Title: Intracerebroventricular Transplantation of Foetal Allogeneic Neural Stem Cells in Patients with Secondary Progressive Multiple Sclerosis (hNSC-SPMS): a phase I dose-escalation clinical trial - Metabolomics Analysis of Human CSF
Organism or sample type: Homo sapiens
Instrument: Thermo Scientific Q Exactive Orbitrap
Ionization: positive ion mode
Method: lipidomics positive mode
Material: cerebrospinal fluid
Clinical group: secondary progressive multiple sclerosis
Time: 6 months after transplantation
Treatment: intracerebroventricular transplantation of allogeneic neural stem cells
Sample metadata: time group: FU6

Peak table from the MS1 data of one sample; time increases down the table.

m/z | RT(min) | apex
491.1252 | 2.00 | 1.9e5
239.0759 | 2.00 | 1.6e5
344.9766 | 2.00 | 1.5e5
507.1563 | 2.00 | 1.4e5
631.1705 | 2.00 | 1.2e5
419.0844 | 2.00 | 1.2e5
616.1204 | 2.00 | 1.1e5
419.2619 | 2.00 | 8.9e4
361.0069 | 2.00 | 7.8e4
200.0956 | 2.00 | 4.4e4
589.3274 | 2.02 | 2.3e5
471.0596 | 2.02 | 1.6e5
531.2746 | 2.02 | 1.2e5
185.0856 | 2.02 | 6.0e4
496.4210 | 2.04 | 6.2e4
420.3309 | 2.04 | 5.3e4
578.1262 | 2.06 | 2.4e5
281.0420 | 2.06 | 2.0e5
159.0327 | 2.06 | 1.1e5
479.3196 | 2.06 | 8.1e4
154.0972 | 2.06 | 3.5e4
563.0896 | 2.08 | 2.2e5
149.0232 | 2.08 | 1.5e5
341.3050 | 2.08 | 1.0e5
310.3101 | 2.08 | 8.8e4
143.0551 | 2.08 | 7.5e4
441.2250 | 2.08 | 4.8e4
387.3098 | 2.10 | 2.5e5
183.0611 | 2.10 | 4.4e4
203.0873 | 2.12 | 4.0e4
724.4084 | 2.14 | 2.2e5
778.2092 | 2.14 | 2.0e5
820.2368 | 2.14 | 1.3e5
659.2877 | 2.14 | 1.3e5
819.2356 | 2.14 | 1.2e5
597.1150 | 2.14 | 1.2e5
452.3941 | 2.14 | 8.9e4
354.3354 | 2.14 | 7.7e4
336.3259 | 2.14 | 7.6e4
554.5444 | 2.16 | 2.3e5
551.1668 | 2.16 | 2.1e5
266.9898 | 2.16 | 2.0e5
267.9979 | 2.16 | 1.5e5
248.9872 | 2.16 | 1.3e5
268.9954 | 2.16 | 1.3e5
612.2162 | 2.16 | 1.2e5
619.1400 | 2.16 | 9.1e4
341.0062 | 2.16 | 9.1e4
248.9815 | 2.16 | 8.2e4
285.1247 | 2.16 | 7.9e4
223.1570 | 2.16 | 6.4e4
282.2792 | 2.16 | 5.1e4
286.9889 | 2.16 | 5.0e4
553.8172 | 2.18 | 2.7e5
339.0388 | 2.18 | 1.4e5
507.0835 | 2.18 | 1.4e5
579.1948 | 2.18 | 1.2e5
563.1653 | 2.18 | 1.2e5
354.2844 | 2.18 | 1.1e5
611.2398 | 2.18 | 1.0e5
133.0131 | 2.18 | 9.2e4
283.0393 | 2.18 | 9.1e4
208.0353 | 2.18 | 8.7e4
574.1480 | 2.18 | 8.4e4
325.0213 | 2.18 | 7.1e4
241.2160 | 2.18 | 6.6e4
239.1488 | 2.18 | 5.5e4
269.2471 | 2.18 | 4.7e4
158.9723 | 2.18 | 4.5e4
475.0019 | 2.20 | 2.7e5
655.1942 | 2.20 | 2.5e5
563.0745 | 2.20 | 2.2e5
507.0650 | 2.20 | 1.3e5
610.2381 | 2.20 | 1.2e5
148.0650 | 2.20 | 7.5e4
572.1485 | 2.22 | 1.5e5
491.0354 | 2.22 | 1.2e5
613.2183 | 2.22 | 8.0e4
408.1167 | 2.22 | 7.4e4
228.1595 | 2.22 | 7.2e4
327.1471 | 2.22 | 6.1e4
668.1762 | 2.24 | 2.7e5
685.1863 | 2.24 | 2.3e5
730.2438 | 2.24 | 2.2e5
686.1876 | 2.24 | 1.7e5
644.1882 | 2.26 | 1.3e5
522.2042 | 2.28 | 2.8e5
238.0778 | 2.28 | 2.1e5
545.0800 | 2.28 | 1.8e5
239.0759 | 2.28 | 1.6e5
181.0709 | 2.28 | 1.5e5
374.0797 | 2.28 | 1.0e5
526.0947 | 2.28 | 9.6e4
711.1446 | 2.28 | 7.3e4
521.1172 | 2.30 | 1.3e5
489.0543 | 2.30 | 8.1e4
321.3150 | 2.32 | 6.5e4
211.1441 | 2.32 | 5.5e4
947.2347 | 2.34 | 2.7e5
547.1175 | 2.34 | 2.7e5
491.1251 | 2.34 | 2.6e5
695.0938 | 2.34 | 2.6e5
344.9764 | 2.34 | 2.5e5
432.0683 | 2.34 | 2.4e5
475.1852 | 2.34 | 2.1e5
526.1389 | 2.34 | 1.9e5
433.0482 | 2.34 | 1.8e5
419.0852 | 2.34 | 1.7e5
324.9862 | 2.34 | 1.7e5
567.1176 | 2.34 | 1.6e5
709.1465 | 2.34 | 1.5e5
627.1615 | 2.34 | 1.5e5
433.0656 | 2.34 | 1.3e5
415.3410 | 2.34 | 1.0e5
342.9973 | 2.34 | 6.4e4
598.1145 | 2.34 | 6.0e4
655.1030 | 2.36 | 1.0e5
269.2108 | 2.36 | 6.8e4
655.1310 | 2.39 | 2.5e5
149.0446 | 2.39 | 2.0e5
698.2711 | 2.39 | 1.1e5
684.2569 | 2.39 | 7.9e4
392.1077 | 2.39 | 7.5e4
171.1125 | 2.39 | 4.2e4
210.1059 | 2.39 | 4.1e4
781.1874 | 2.41 | 1.7e5
685.2558 | 2.41 | 6.1e4
686.2366 | 2.41 | 5.3e4
412.0936 | 2.41 | 4.0e4
227.0570 | 2.41 | 3.9e4
438.3791 | 2.43 | 3.4e4
310.3103 | 2.45 | 1.8e5
381.2975 | 2.45 | 8.8e4
619.0972 | 2.47 | 6.6e4
596.2233 | 2.49 | 2.6e5
247.0040 | 2.49 | 8.1e4
583.2064 | 2.49 | 7.3e4
181.0712 | 2.49 | 6.6e4
579.1959 | 2.51 | 2.2e5
716.2281 | 2.51 | 2.0e5
507.1567 | 2.51 | 1.9e5
505.1053 | 2.51 | 1.6e5
447.3466 | 2.51 | 1.3e5
581.1031 | 2.51 | 1.0e5
563.1644 | 2.51 | 9.2e4
336.3259 | 2.51 | 4.5e4
206.1751 | 2.51 | 3.4e4
563.0743 | 2.53 | 2.8e5
656.1946 | 2.53 | 2.7e5
475.0031 | 2.53 | 2.5e5
436.3420 | 2.53 | 2.0e5
429.2400 | 2.53 | 1.7e5
651.1019 | 2.53 | 1.6e5
717.2289 | 2.53 | 1.5e5
491.0347 | 2.53 | 1.4e5
507.0664 | 2.53 | 1.2e5
658.2048 | 2.53 | 1.1e5
492.4048 | 2.53 | 8.6e4
803.5423 | 2.53 | 8.1e4
700.2503 | 2.53 | 8.0e4
695.1380 | 2.53 | 7.3e4
639.1613 | 2.53 | 7.0e4
190.0498 | 2.53 | 3.4e4
204.1164 | 2.53 | 2.9e4
686.1861 | 2.55 | 2.3e5
687.1839 | 2.55 | 1.6e5
651.1445 | 2.55 | 9.6e4
261.1484 | 2.55 | 8.6e4
840.1559 | 2.55 | 7.9e4
652.1450 | 2.55 | 6.7e4
454.2926 | 2.55 | 5.7e4
464.3730 | 2.55 | 5.7e4
416.2149 | 2.55 | 3.8e4
259.1903 | 2.57 | 6.6e4
673.1135 | 2.57 | 4.6e4
893.2535 | 2.59 | 5.1e4
853.2271 | 2.59 | 4.8e4
329.0068 | 2.59 | 3.7e4
508.1904 | 2.62 | 4.9e4
171.1129 | 2.62 | 3.1e4
305.1100 | 2.62 | 2.5e4
173.1285 | 2.64 | 6.3e4
672.2174 | 2.64 | 4.5e4
360.3237 | 2.66 | 2.1e5
669.1548 | 2.66 | 1.4e5
321.3152 | 2.66 | 1.0e5
647.1649 | 2.66 | 6.2e4
312.3260 | 2.66 | 6.1e4
396.3948 | 2.66 | 5.2e4
337.0750 | 2.66 | 3.7e4
368.4251 | 2.68 | 5.0e4
262.9817 | 2.68 | 4.7e4
477.3685 | 2.68 | 3.2e4
155.1180 | 2.68 | 2.5e4
344.9850 | 2.68 | 2.4e4
419.3155 | 2.70 | 1.6e5
781.1890 | 2.70 | 1.5e5
782.1888 | 2.70 | 1.3e5
441.2970 | 2.70 | 3.0e4
570.4581 | 2.70 | 1.9e4
780.1898 | 2.72 | 1.5e5
172.0969 | 2.72 | 1.8e4
204.1597 | 2.72 | 1.7e4
614.1642 | 2.75 | 3.9e4
218.1752 | 2.75 | 2.3e4
366.3733 | 2.77 | 1.1e5
803.2064 | 2.77 | 8.2e4
745.1533 | 2.77 | 6.1e4
521.1836 | 2.77 | 4.5e4
433.3314 | 2.77 | 4.3e4
767.1351 | 2.77 | 3.9e4
760.5842 | 2.77 | 3.6e4
598.2002 | 2.77 | 3.3e4
144.1020 | 2.77 | 1.8e4
186.1126 | 2.77 | 1.7e4
512.4157 | 2.79 | 2.0e4
891.2774 | 2.81 | 2.5e5
716.2290 | 2.81 | 2.1e5
850.2509 | 2.81 | 1.7e5
757.2555 | 2.81 | 1.3e5
247.1666 | 2.81 | 3.3e4
250.1778 | 2.81 | 2.0e4
912.1966 | 2.83 | 7.1e4
953.2232 | 2.83 | 7.1e4
473.2649 | 2.83 | 6.8e4
340.3574 | 2.83 | 3.9e4
459.2855 | 2.83 | 2.7e4
445.2337 | 2.83 | 1.9e4
507.2858 | 2.83 | 1.8e4
200.1645 | 2.83 | 1.6e4
447.3470 | 2.85 | 2.2e5
505.4002 | 2.85 | 6.2e4
469.3291 | 2.85 | 3.7e4
230.1752 | 2.85 | 2.0e4
184.1333 | 2.85 | 2.0e4
279.2321 | 2.85 | 1.9e4
425.3628 | 2.88 | 2.8e4
169.1337 | 2.88 | 2.5e4
688.1847 | 2.88 | 2.4e4
461.3622 | 2.88 | 2.0e4
297.2427 | 2.88 | 1.9e4
685.1851 | 2.90 | 4.3e4
708.1694 | 2.92 | 2.5e4
721.5068 | 2.94 | 2.1e5
663.4537 | 2.94 | 1.8e5
750.5584 | 2.94 | 7.8e4
166.0516 | 2.94 | 2.7e4
195.0542 | 2.94 | 2.7e4
168.1133 | 2.94 | 2.1e4
186.0857 | 2.94 | 2.1e4
237.0647 | 2.94 | 1.9e4
148.1333 | 2.94 | 1.7e4
199.9992 | 2.96 | 2.1e5
244.1032 | 2.96 | 5.8e4
223.1212 | 2.96 | 3.6e4
176.9832 | 2.96 | 3.4e4
242.1238 | 2.96 | 2.3e4
265.1682 | 2.99 | 1.1e5
758.5697 | 2.99 | 4.9e4
206.0276 | 2.99 | 3.1e4
227.1061 | 2.99 | 2.9e4
266.9984 | 2.99 | 1.7e4
222.0553 | 2.99 | 1.6e4
394.3464 | 3.01 | 4.6e4
260.0568 | 3.01 | 2.0e4
282.0137 | 3.01 | 1.9e4
368.0717 | 3.01 | 1.9e4
162.0666 | 3.01 | 1.9e4
226.1440 | 3.01 | 1.6e4
221.1235 | 3.03 | 2.2e5
205.1106 | 3.03 | 1.8e5
319.0554 | 3.03 | 7.0e4
179.0766 | 3.03 | 5.1e4
199.0756 | 3.03 | 4.3e4
181.0146 | 3.03 | 3.9e4
200.0232 | 3.03 | 2.5e4
163.0636 | 3.03 | 2.3e4
183.0108 | 3.03 | 2.1e4
360.0441 | 3.03 | 1.7e4
242.0894 | 3.03 | 1.6e4
760.5849 | 3.05 | 8.6e4
303.0778 | 3.05 | 7.6e4
383.0477 | 3.05 | 4.8e4
322.9901 | 3.05 | 3.4e4
167.0486 | 3.05 | 3.2e4
180.9785 | 3.05 | 3.1e4
222.0051 | 3.05 | 3.0e4
519.3435 | 3.05 | 2.7e4
258.9978 | 3.05 | 2.4e4
284.0468 | 3.05 | 2.2e4
277.0083 | 3.05 | 1.6e4
361.1022 | 3.07 | 1.6e5
342.0714 | 3.07 | 8.2e4
201.0973 | 3.07 | 4.4e4
303.1140 | 3.07 | 3.9e4
219.1443 | 3.07 | 2.9e4
317.0223 | 3.07 | 2.8e4
670.2431 | 3.07 | 2.7e4
226.1088 | 3.07 | 2.2e4
358.0491 | 3.07 | 2.2e4
361.0416 | 3.07 | 2.1e4
300.0243 | 3.07 | 2.0e4
348.0989 | 3.07 | 1.9e4
345.1247 | 3.09 | 2.6e5
218.1066 | 3.09 | 1.1e5
326.0937 | 3.09 | 8.6e4
367.0703 | 3.09 | 5.9e4
140.9857 | 3.09 | 5.5e4
260.0808 | 3.09 | 5.3e4
185.0859 | 3.09 | 4.6e4
241.1228 | 3.09 | 4.2e4
205.1172 | 3.09 | 2.3e4
204.0526 | 3.09 | 2.1e4
184.1334 | 3.09 | 1.8e4
241.0360 | 3.12 | 6.8e4
202.1290 | 3.12 | 3.3e4
522.5978 | 3.12 | 2.7e4
319.0919 | 3.12 | 2.5e4
361.0776 | 3.12 | 2.3e4
187.0565 | 3.12 | 2.3e4
246.1439 | 3.12 | 2.2e4
265.1752 | 3.12 | 2.2e4
227.0563 | 3.12 | 1.9e4
183.0481 | 3.12 | 1.6e4
177.0800 | 3.14 | 6.2e4
142.0350 | 3.14 | 5.0e4
179.0478 | 3.14 | 2.3e4
325.0233 | 3.14 | 2.2e4
610.1844 | 3.14 | 2.0e4
303.0525 | 3.14 | 1.9e4
188.1282 | 3.14 | 1.8e4
177.0436 | 3.16 | 1.6e5
158.0127 | 3.16 | 8.7e4
203.0768 | 3.16 | 3.2e4
221.1599 | 3.16 | 3.0e4
614.5722 | 3.16 | 2.8e4
200.0345 | 3.16 | 2.7e4
328.0910 | 3.16 | 2.7e4
198.9892 | 3.16 | 2.7e4
468.3898 | 3.16 | 2.6e4
206.1138 | 3.16 | 2.2e4
202.0562 | 3.16 | 2.0e4
161.0408 | 3.16 | 1.9e4
260.1536 | 3.18 | 7.2e4
158.0490 | 3.18 | 6.4e4
764.5744 | 3.18 | 6.2e4
201.0631 | 3.18 | 6.0e4
247.1140 | 3.18 | 5.3e4
279.1118 | 3.18 | 4.1e4
184.0569 | 3.18 | 4.0e4
244.0607 | 3.18 | 3.3e4
160.0169 | 3.18 | 3.1e4
205.0672 | 3.18 | 2.7e4
222.0924 | 3.18 | 2.6e4
285.0665 | 3.18 | 2.4e4
363.0988 | 3.18 | 2.1e4
161.0145 | 3.18 | 1.8e4
721.5068 | 3.20 | 2.6e5
219.0303 | 3.20 | 1.4e5
750.5585 | 3.20 | 1.3e5
264.1721 | 3.20 | 1.3e5
680.4806 | 3.20 | 8.6e4
175.0643 | 3.20 | 8.3e4
301.0448 | 3.20 | 6.8e4
200.9968 | 3.20 | 5.9e4
218.0324 | 3.20 | 5.8e4
261.1551 | 3.20 | 5.3e4
279.1845 | 3.20 | 4.5e4
205.0858 | 3.20 | 3.9e4
244.1146 | 3.20 | 3.2e4
261.1307 | 3.20 | 3.0e4
141.9835 | 3.20 | 3.0e4
228.0829 | 3.20 | 2.7e4
240.9865 | 3.20 | 2.4e4
198.0803 | 3.20 | 2.4e4
266.1713 | 3.20 | 1.9e4
156.0333 | 3.20 | 1.8e4
279.1481 | 3.22 | 2.0e5
199.0014 | 3.22 | 1.4e5
550.6289 | 3.22 | 1.2e5
263.1454 | 3.22 | 1.1e5
512.5043 | 3.22 | 7.6e4
345.0997 | 3.22 | 6.5e4
139.9878 | 3.22 | 5.9e4
261.1205 | 3.22 | 5.0e4
216.0909 | 3.22 | 4.7e4
377.0798 | 3.22 | 2.9e4
321.0802 | 3.22 | 2.8e4
222.1241 | 3.22 | 2.7e4
201.1085 | 3.22 | 2.5e4
220.0278 | 3.22 | 2.4e4
266.1449 | 3.22 | 2.4e4
157.0973 | 3.22 | 2.1e4
570.4582 | 3.22 | 2.0e4
540.1249 | 3.22 | 1.8e4
364.0765 | 3.22 | 1.7e4
656.5828 | 3.25 | 1.8e4
181.0718 | 3.25 | 1.5e4
203.0880 | 3.27 | 1.5e5
235.1219 | 3.27 | 7.0e4
